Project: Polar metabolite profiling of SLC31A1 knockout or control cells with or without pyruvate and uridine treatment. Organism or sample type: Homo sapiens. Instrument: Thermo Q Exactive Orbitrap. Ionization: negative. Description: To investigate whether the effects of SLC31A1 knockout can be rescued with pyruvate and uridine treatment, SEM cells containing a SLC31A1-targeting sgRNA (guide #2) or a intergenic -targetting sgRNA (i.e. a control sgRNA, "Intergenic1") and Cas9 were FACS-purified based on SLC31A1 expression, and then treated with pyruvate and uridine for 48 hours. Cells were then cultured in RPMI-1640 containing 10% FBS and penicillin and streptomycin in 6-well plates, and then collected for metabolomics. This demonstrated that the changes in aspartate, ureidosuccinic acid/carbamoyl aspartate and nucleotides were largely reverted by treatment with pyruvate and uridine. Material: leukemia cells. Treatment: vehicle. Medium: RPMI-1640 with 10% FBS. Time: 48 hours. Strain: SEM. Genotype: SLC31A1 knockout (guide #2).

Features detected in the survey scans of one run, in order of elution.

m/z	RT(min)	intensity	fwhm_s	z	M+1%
284.260	1.53	3.7e5	9	-	-
760.520	1.53	3.0e5	7	1	34
312.291	1.53	2.6e5	9	-	-
153.991	1.53	2.0e5	10	-	-
857.526	1.53	1.3e5	8	1	68
265.148	1.53	1.3e5	7	-	-
229.987	1.53	1.0e5	7	-	-
268.983	1.53	9.9e4	6	-	-
282.280	1.53	9.9e4	12	-	-
332.174	1.53	8.1e4	9	-	-
423.090	1.54	1.2e5	11	-	-
344.979	1.54	1.0e5	12	-	-
75.009	1.55	5.6e5	117	-	-
764.530	1.55	5.5e5	12	1	43
722.517	1.55	4.2e5	22	1	37
748.533	1.55	2.9e5	12	-	-
751.554	1.55	2.0e5	46	-	-
878.978	1.55	2.0e5	6	-	-
409.985	1.55	1.6e5	10	-	-
892.577	1.55	1.6e5	10	-	-
248.582	1.55	1.4e5	10	-	-
738.511	1.55	1.4e5	10	1	60
184.961	1.55	1.2e5	6	-	-
289.024	1.55	9.8e4	9	-	-
316.011	1.55	9.5e4	11	-	-
282.252	1.55	8.9e4	9	-	-
486.940	1.55	8.3e4	7	-	-
275.013	1.55	7.9e4	12	-	-
260.993	1.57	5.2e5	9	1	17
269.249	1.57	1.5e5	8	-	-
265.029	1.57	1.4e6	9	1	9
276.988	1.57	1.0e6	9	1	9
766.546	1.57	9.3e5	38	1	42
275.979	1.57	8.6e5	9	-	-
180.013	1.57	7.5e5	10	1	9
420.034	1.57	5.7e5	9	1	32
870.593	1.57	5.5e5	22	1	49
224.002	1.57	4.6e5	10	-	-
868.578	1.57	4.5e5	19	1	47
798.254	1.57	4.4e5	9	-	-
